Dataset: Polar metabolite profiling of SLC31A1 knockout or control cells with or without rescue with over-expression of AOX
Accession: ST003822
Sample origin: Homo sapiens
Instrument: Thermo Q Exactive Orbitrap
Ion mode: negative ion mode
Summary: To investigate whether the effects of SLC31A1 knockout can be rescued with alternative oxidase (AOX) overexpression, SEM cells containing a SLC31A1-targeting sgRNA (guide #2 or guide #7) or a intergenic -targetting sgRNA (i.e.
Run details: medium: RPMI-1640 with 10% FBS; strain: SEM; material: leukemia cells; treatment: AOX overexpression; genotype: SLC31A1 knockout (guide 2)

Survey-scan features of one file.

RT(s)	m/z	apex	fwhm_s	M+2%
298	153.997	4.0e8	105	-
298	276.988	3.1e7	98	-
298	138.020	2.8e7	111	-
298	200.018	2.4e7	105	-
298	394.939	1.7e7	104	-
298	394.944	1.4e7	101	-
298	214.995	4.2e6	96	-
298	154.996	3.6e6	9	-
298	795.941	2.7e6	12	-
299	245.982	9.6e6	96	-
299	258.010	9.4e6	27	-
299	395.173	3.9e6	5	-
300	169.992	1.2e8	110	-
300	275.980	5.6e7	104	-
300	140.982	1.8e7	19	-
300	256.974	5.2e6	65	-
300	139.985	3.7e6	43	-
300	258.026	3.0e6	7	-
300	139.023	2.8e6	22	-
300	205.974	2.3e6	18	-
301	258.004	6.6e6	19	-
301	261.213	3.2e6	108	-
301	394.966	2.3e9	101	-
301	152.989	2.2e8	117	-
301	350.976	1.4e8	111	-
301	197.987	1.3e8	110	-
301	307.989	7.9e7	99	-
301	154.985	1.1e7	18	-
301	170.995	1.1e7	98	-
301	257.963	8.7e6	9	-
301	212.984	6.8e6	104	-
301	98.743	4.7e6	104	-
301	321.985	3.1e6	21	-
301	212.018	3.1e6	43	-
301	262.983	3.1e6	6	-
302	397.964	2.9e7	101	-
302	257.996	2.1e7	104	-
302	205.987	1.1e7	108	-
302	203.995	8.1e6	83	-
302	309.985	7.7e6	81	-
302	106.996	6.1e6	21	-
302	307.004	4.1e6	6	-
302	307.000	2.2e6	6	-
302	243.985	2.1e6	6	-
304	257.945	3.4e6	6	-
304	259.984	3.0e8	108	-
304	273.977	5.9e7	107	-
304	230.982	1.1e7	21	-
304	153.993	8.1e6	4	-
304	135.986	7.4e6	112	-
304	258.088	4.7e6	6	-
304	229.960	4.7e6	44	-
304	138.002	2.6e6	10	-
304	112.987	2.2e6	33	-
304	184.023	2.2e6	18	-
304	168.046	2.1e6	12	-
304	215.988	2.1e6	18	-
305	232.993	3.9e6	6	-
305	200.013	2.3e6	74	-
307	257.959	1.1e7	23	-
307	395.051	2.5e6	4	-
307	257.970	1.6e7	22	-
307	153.993	9.2e6	7	-
307	106.996	5.8e6	10	-
307	229.016	2.9e6	24	-
307	173.007	2.2e6	27	-
308	257.863	2.3e6	9	-
308	123.999	9.2e6	16	-
308	395.000	4.4e6	21	-
308	87.997	3.8e6	7	-
310	234.970	1.9e6	7	-
311	198.015	4.1e6	31	-
311	258.026	1.9e6	3	-
313	258.010	6.5e6	12	-
313	258.099	1.9e6	3	-
313	175.486	2.3e6	16	-
313	154.004	2.2e6	15	-
314	257.871	4.9e6	8	-
314	394.757	3.4e6	10	-
314	245.015	3.2e6	21	-
314	307.004	2.9e6	12	-
315	395.181	2.0e6	4	-
316	758.972	5.2e6	21	-
316	258.094	2.5e6	3	-
316	87.996	1.9e6	4	-
317	228.013	2.3e7	28	-
317	275.013	1.5e7	32	-
317	269.039	7.3e6	26	-
317	205.974	1.7e6	4	-
318	362.993	1.2e7	29	-
318	272.002	5.9e6	18	-
319	80.965	2.2e6	27	-
320	94.981	2.3e6	33	-
320	276.016	1.9e6	30	-
322	137.105	1.7e6	44	-
325	178.992	1.3e7	53	-
326	148.994	1.2e7	53	-
326	258.094	1.9e6	7	-
328	257.872	2.0e6	13	-
328	394.758	1.8e6	12	-
